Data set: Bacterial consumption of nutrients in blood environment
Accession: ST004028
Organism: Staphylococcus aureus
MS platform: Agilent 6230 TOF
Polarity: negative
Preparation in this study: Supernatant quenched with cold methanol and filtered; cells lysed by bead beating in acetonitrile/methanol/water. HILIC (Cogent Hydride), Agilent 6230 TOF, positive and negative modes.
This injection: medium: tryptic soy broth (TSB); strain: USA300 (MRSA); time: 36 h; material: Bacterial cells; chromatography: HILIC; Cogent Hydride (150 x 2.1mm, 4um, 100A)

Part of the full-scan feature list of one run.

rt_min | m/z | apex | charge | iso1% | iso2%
2.00 | 1005.381 | 6.2e4 | 1 | 48 | 17
2.03 | 649.152 | 2.4e5 | 1 | 26 | 8
2.03 | 769.110 | 1.3e5 | 1 | 26 | 8
2.03 | 700.172 | 1.0e5 | 1 | 28 | 9
2.03 | 196.893 | 6.9e4 | - | - | -
2.05 | 313.044 | 3.8e5 | 1 | 11 | 3
2.05 | 282.961 | 8.8e4 | - | - | -
2.06 | 411.020 | 4.4e5 | - | - | -
2.06 | 362.929 | 5.5e4 | 1 | 7 | -
2.08 | 867.087 | 7.2e4 | 1 | 23 | 11
2.23 | 488.876 | 1.1e5 | - | - | -
2.25 | 452.106 | 9.5e4 | - | - | -
2.28 | 292.922 | 8.0e6 | 1 | 1 | 3
2.28 | 390.899 | 8.5e5 | - | - | -
2.28 | 592.237 | 1.3e5 | 1 | 28 | 6
2.28 | 690.214 | 1.1e5 | 1 | 29 | 8
2.33 | 176.934 | 1.0e5 | - | - | -
2.36 | 493.169 | 1.6e5 | 1 | 21 | 5
2.36 | 591.146 | 1.3e5 | 1 | 23 | 6
2.40 | 196.948 | 7.8e4 | - | - | -
2.41 | 753.234 | 1.0e5 | 1 | 34 | -
2.41 | 733.146 | 9.5e4 | 1 | 28 | -
2.43 | 635.169 | 8.7e4 | 1 | 24 | 8
2.46 | 512.823 | 1.1e5 | 1 | 7 | 10
2.50 | 610.799 | 9.4e4 | - | - | -
2.51 | 194.945 | 4.2e6 | 1 | 0 | -
2.51 | 412.881 | 3.0e5 | - | - | -
2.53 | 510.858 | 2.2e5 | - | - | -
2.53 | 78.959 | 2.1e5 | - | - | -
2.56 | 96.969 | 1.4e6 | - | - | -
2.56 | 142.974 | 6.5e5 | 1 | 2 | -
2.58 | 728.794 | 8.0e4 | - | - | -
2.61 | 630.817 | 9.5e4 | - | - | -
2.63 | 233.946 | 8.4e4 | - | - | -
2.63 | 438.031 | 7.4e4 | - | - | -
2.71 | 210.912 | 2.2e5 | 1 | 3 | 10
2.71 | 669.982 | 5.4e4 | 1 | 14 | 8
2.75 | 196.893 | 1.0e5 | - | - | -
2.76 | 452.047 | 2.3e5 | 1 | 15 | 5
2.76 | 210.958 | 1.2e5 | - | - | -
